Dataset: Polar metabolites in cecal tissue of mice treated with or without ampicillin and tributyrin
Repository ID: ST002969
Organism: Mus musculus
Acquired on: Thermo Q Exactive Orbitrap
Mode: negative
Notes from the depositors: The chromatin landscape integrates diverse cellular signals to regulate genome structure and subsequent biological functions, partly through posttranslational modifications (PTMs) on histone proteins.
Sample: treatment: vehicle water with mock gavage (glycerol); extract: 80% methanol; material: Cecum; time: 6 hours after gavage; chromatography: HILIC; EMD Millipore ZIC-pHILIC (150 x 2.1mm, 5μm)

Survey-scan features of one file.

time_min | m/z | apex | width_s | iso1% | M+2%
19.03 | 446.853 | 1.3e5 | 15 | 5 | -
19.03 | 546.867 | 1.2e5 | 13 | - | -
19.03 | 642.849 | 1.1e5 | 13 | 10 | 8
19.03 | 544.851 | 1.0e5 | 13 | 10 | -
19.03 | 536.884 | 1.0e5 | 15 | 10 | 10
19.03 | 516.856 | 9.1e4 | 13 | 10 | -
19.03 | 514.840 | 8.9e4 | 13 | 8 | 7
19.03 | 612.838 | 6.7e4 | 13 | 12 | -
19.03 | 582.828 | 6.5e4 | 13 | 12 | -
19.03 | 584.844 | 6.4e4 | 13 | - | -
19.03 | 486.845 | 6.1e4 | 13 | 8 | -
19.03 | 508.889 | 5.8e4 | 13 | - | -
19.03 | 710.837 | 5.6e4 | 15 | - | -
19.03 | 554.833 | 5.1e4 | 13 | - | -
19.06 | 80.012 | 3.0e5 | 33 | - | -
19.06 | 113.024 | 1.9e5 | 15 | - | -
19.06 | 249.964 | 1.5e5 | 23 | - | -
19.06 | 254.926 | 9.1e4 | 21 | - | -
19.06 | 250.965 | 5.0e4 | 13 | - | -
19.06 | 614.855 | 6.4e4 | 13 | - | -
19.09 | 256.927 | 5.3e5 | 21 | - | -
19.09 | 150.962 | 3.8e5 | 13 | - | -
19.09 | 122.968 | 3.7e5 | 23 | - | -
19.09 | 188.939 | 3.4e5 | 21 | - | -
19.09 | 296.919 | 3.0e5 | 19 | - | -
19.09 | 162.960 | 2.6e5 | 21 | - | -
19.09 | 168.973 | 2.5e5 | 25 | - | -
19.09 | 128.980 | 2.5e5 | 31 | - | -
19.09 | 228.932 | 2.1e5 | 21 | - | -
19.09 | 140.978 | 1.3e5 | 21 | - | -
19.09 | 362.891 | 1.1e5 | 13 | - | -
19.09 | 166.957 | 1.1e5 | 25 | - | -
19.09 | 206.950 | 9.2e4 | 21 | - | -
19.09 | 144.975 | 8.5e4 | 31 | - | -
19.12 | 354.925 | 5.3e5 | 19 | - | -
19.12 | 326.930 | 4.8e5 | 19 | - | -
19.12 | 324.914 | 4.6e5 | 17 | - | -
19.12 | 73.024 | 3.3e5 | 13 | - | -
19.12 | 356.940 | 3.1e5 | 17 | - | -
19.12 | 392.902 | 1.6e5 | 17 | - | -
19.12 | 394.917 | 1.6e5 | 15 | - | -
19.12 | 102.957 | 1.4e5 | 27 | - | -
19.12 | 422.912 | 1.3e5 | 17 | - | -
19.12 | 157.012 | 6.9e4 | 29 | - | -
19.12 | 124.983 | 5.7e4 | 27 | - | -
19.13 | 452.923 | 5.0e5 | 17 | 8 | 4
19.13 | 558.887 | 5.0e5 | 17 | 10 | -
19.13 | 462.905 | 4.1e5 | 17 | 8 | 3
19.13 | 460.889 | 3.9e5 | 17 | 7 | -
19.13 | 530.892 | 2.9e5 | 15 | 8 | 4
19.13 | 528.877 | 2.6e5 | 17 | 10 | -
19.13 | 500.882 | 2.2e5 | 17 | 8 | 4
19.13 | 498.866 | 2.0e5 | 17 | 8 | -
19.13 | 492.916 | 1.8e5 | 17 | 9 | 3
19.13 | 596.864 | 1.5e5 | 17 | 17 | -
19.13 | 598.880 | 1.5e5 | 17 | 11 | 4
19.13 | 566.854 | 1.4e5 | 19 | - | -
19.13 | 470.871 | 1.4e5 | 15 | 7 | 2
19.13 | 568.869 | 1.3e5 | 17 | 8 | 4
19.13 | 536.843 | 9.2e4 | 17 | - | -
19.13 | 538.859 | 9.1e4 | 17 | - | -
19.13 | 468.855 | 8.8e4 | 17 | 7 | -
19.13 | 664.852 | 7.8e4 | 27 | - | -
19.13 | 666.868 | 6.5e4 | 25 | 12 | -
19.13 | 604.831 | 6.3e4 | 17 | - | -
19.13 | 606.846 | 6.0e4 | 17 | 10 | -
19.15 | 384.935 | 3.5e5 | 15 | - | -
19.15 | 364.906 | 1.5e5 | 17 | - | -
19.15 | 230.530 | 1.2e5 | 15 | - | -
19.15 | 424.927 | 1.1e5 | 17 | - | -
19.15 | 153.982 | 8.4e4 | 25 | - | -
19.15 | 294.903 | 7.8e4 | 15 | - | -
19.15 | 86.995 | 7.3e4 | 29 | - | -
19.15 | 184.968 | 6.3e4 | 27 | - | -
19.15 | 135.031 | 5.4e4 | 70 | - | -
19.16 | 520.910 | 3.3e5 | 17 | 10 | 4
19.16 | 626.875 | 2.6e5 | 17 | 10 | 4
19.16 | 694.863 | 1.3e5 | 23 | 13 | 5
19.16 | 588.898 | 8.0e4 | 17 | 10 | -
19.16 | 634.841 | 7.3e4 | 27 | - | -
19.16 | 462.067 | 6.6e4 | 15 | 16 | -
19.16 | 762.850 | 6.6e4 | 29 | 16 | -
19.16 | 636.857 | 6.1e4 | 19 | 13 | -
19.16 | 732.840 | 5.6e4 | 29 | - | -
19.18 | 213.086 | 1.7e5 | 23 | - | -
19.18 | 185.090 | 6.0e4 | 8 | - | -
19.22 | 112.946 | 1.5e5 | 27 | - | -
19.22 | 153.112 | 7.9e4 | 19 | - | -
19.22 | 232.944 | 5.6e4 | 25 | - | -
19.25 | 92.007 | 4.9e4 | 664 | - | -
19.38 | 112.947 | 5.3e4 | 8 | - | -
19.41 | 99.009 | 5.0e4 | 14 | - | -
19.47 | 75.009 | 1.6e5 | 12 | - | -
19.47 | 103.999 | 7.4e4 | 10 | - | -
19.54 | 73.025 | 9.4e4 | 14 | - | -
19.57 | 131.083 | 1.2e5 | 27 | - | -
19.60 | 183.113 | 1.5e5 | 21 | - | -
19.60 | 145.014 | 5.0e4 | 39 | - | -
19.63 | 241.092 | 1.8e5 | 21 | - | -
19.63 | 85.030 | 5.2e4 | 25 | - | -
